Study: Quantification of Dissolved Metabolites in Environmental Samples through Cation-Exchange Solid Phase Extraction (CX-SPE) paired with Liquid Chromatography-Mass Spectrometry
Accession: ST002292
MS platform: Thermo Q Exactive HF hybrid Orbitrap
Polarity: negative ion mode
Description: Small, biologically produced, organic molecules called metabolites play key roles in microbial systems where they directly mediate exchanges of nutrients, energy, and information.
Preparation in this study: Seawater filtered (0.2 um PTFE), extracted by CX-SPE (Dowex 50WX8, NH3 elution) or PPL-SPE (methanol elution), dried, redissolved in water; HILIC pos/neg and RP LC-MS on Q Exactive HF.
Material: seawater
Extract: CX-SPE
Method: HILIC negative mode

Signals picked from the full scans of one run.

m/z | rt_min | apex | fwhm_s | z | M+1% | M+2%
190.062 | 15.42 | 4.6e4 | 27 | - | - | -
137.046 | 15.54 | 5.9e4 | 10 | - | - | -
158.016 | 15.54 | 4.1e4 | 68 | - | - | -
189.040 | 15.56 | 1.2e5 | 13 | - | - | -
212.134 | 15.59 | 4.8e4 | 15 | - | - | -
250.037 | 15.59 | 3.9e4 | 17 | - | - | -
114.935 | 15.61 | 7.3e4 | 8 | - | - | -
223.074 | 15.62 | 4.1e4 | 44 | - | - | -
94.004 | 15.64 | 9.5e4 | 19 | - | - | -
61.027 | 15.64 | 5.4e4 | 46 | - | - | -
272.019 | 15.64 | 5.3e4 | 47 | - | - | -
146.965 | 15.66 | 4.5e4 | 56 | - | - | -
350.870 | 15.66 | 3.8e4 | 25 | - | - | -
336.328 | 15.66 | 3.7e4 | 105 | - | - | -
61.018 | 15.69 | 7.8e4 | 4 | - | - | -
339.201 | 15.71 | 3.8e4 | 58 | - | - | -
117.020 | 15.72 | 5.3e4 | 22 | - | - | -
61.017 | 15.74 | 1.2e5 | 9 | - | - | -
436.836 | 15.74 | 5.0e4 | 12 | - | - | -
175.024 | 15.77 | 1.8e5 | 11 | - | - | -
125.899 | 15.77 | 7.2e4 | 38 | - | - | -
239.872 | 15.77 | 6.0e4 | 13 | - | - | -
61.005 | 15.77 | 3.9e4 | 11 | - | - | -
242.873 | 15.79 | 6.1e4 | 14 | - | - | -
212.018 | 15.79 | 5.4e4 | 52 | - | - | -
137.940 | 15.81 | 2.5e5 | 70 | - | - | -
160.892 | 15.81 | 1.1e5 | 16 | - | - | -
238.871 | 15.81 | 1.0e5 | 15 | - | - | -
236.871 | 15.81 | 7.1e4 | 15 | - | - | -
112.014 | 15.81 | 4.0e4 | 5 | - | - | -
145.983 | 15.81 | 4.0e4 | 10 | - | - | -
207.089 | 15.81 | 3.9e4 | 64 | - | - | -
162.893 | 15.82 | 1.8e5 | 15 | - | - | -
159.893 | 15.82 | 1.1e5 | 14 | - | - | -
234.872 | 15.82 | 8.2e4 | 15 | - | - | -
114.935 | 15.82 | 7.2e4 | 4 | - | - | -
164.895 | 15.82 | 6.6e4 | 20 | - | - | -
237.872 | 15.84 | 1.1e5 | 16 | - | - | -
158.893 | 15.84 | 7.1e4 | 13 | - | - | -
61.001 | 15.86 | 2.7e5 | 11 | - | - | -
